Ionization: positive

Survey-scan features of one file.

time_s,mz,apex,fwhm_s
983,588.512,4.8e1,7
983,510.469,4.1e1,6
983,693.666,2.9e1,5
983,684.594,2.8e1,7
983,699.584,2.4e1,3
983,520.442,2.4e1,4
983,470.446,1.5e1,3
984,680.641,3.7e1,3
984,570.563,3.3e1,4
984,182.187,2.7e1,8
984,641.522,2.5e1,8
984,111.524,1.8e1,7
984,485.335,1.8e1,5
984,612.147,5.6e1,8
984,674.610,5.2e1,6
984,619.553,4.8e1,8
984,615.514,3.3e1,3
984,556.548,3.2e1,13
984,683.583,2.4e1,7
984,726.637,1.8e1,7
984,681.545,1.7e1,4
984,770.679,1.7e1,6
985,536.477,5.1e1,6
985,628.529,4.2e1,7
985,617.536,3.8e1,9
985,589.499,3.3e1,4
985,611.588,3.2e1,9
985,546.465,3.2e1,8
985,494.436,3.1e1,8
985,738.644,1.9e1,4
985,464.387,1.3e1,3
985,685.587,3.1e1,7
985,508.448,3.1e1,7
985,691.635,2.7e1,5
985,653.632,2.4e1,4
985,742.651,2.2e1,4
985,750.658,2.0e1,7
985,100.513,2.0e1,8
985,570.433,1.5e1,4
986,610.577,5.5e1,6
986,551.496,4.1e1,22
986,670.575,4.0e1,3
986,635.586,3.9e1,3
986,158.964,2.6e1,9
986,547.466,2.1e1,4
986,102.086,2.0e1,5
986,669.527,1.9e1,5
986,796.679,1.1e1,4
986,649.592,5.9e1,8
986,643.534,3.3e1,6
986,184.986,3.0e1,4
986,736.627,2.4e1,3
987,602.519,4.9e1,8
987,656.552,4.3e1,5
987,673.589,4.2e1,4
987,663.614,3.9e1,7
987,265.955,3.6e1,4
987,682.592,3.5e1,8
987,567.532,3.5e1,4
987,689.620,3.4e1,5
987,625.163,2.2e1,6
987,124.089,1.6e1,4
987,512.482,3.5e1,10
987,226.946,3.3e1,4
988,630.548,5.7e1,14
988,678.637,4.7e1,6
988,609.565,4.6e1,8
988,625.597,2.8e1,4
988,584.455,2.5e1,3
988,182.193,2.4e1,7
988,555.541,2.3e1,3
988,615.092,2.2e1,5
988,613.144,2.2e1,9
988,511.468,2.1e1,4
988,667.540,1.3e1,6
988,301.134,1.1e1,4
988,652.613,5.4e1,10
988,674.598,5.2e1,3
988,524.486,5.0e1,16
988,647.582,3.7e1,4
988,718.672,3.0e1,4
988,657.579,2.2e1,6
988,480.425,1.8e1,5
988,800.621,1.1e1,4
989,540.517,4.4e1,5
989,617.524,4.0e1,4
989,813.451,3.6e1,5
989,603.528,3.5e1,6
989,657.557,3.5e1,15
989,670.587,3.2e1,6
989,496.454,3.1e1,5
989,581.541,4.7e1,21
989,686.604,4.2e1,4
989,672.595,4.1e1,4
989,694.624,4.0e1,3
989,665.604,3.8e1,5
989,716.649,3.4e1,5
989,498.466,3.2e1,13
989,506.430,1.8e1,4
989,495.434,1.3e1,7
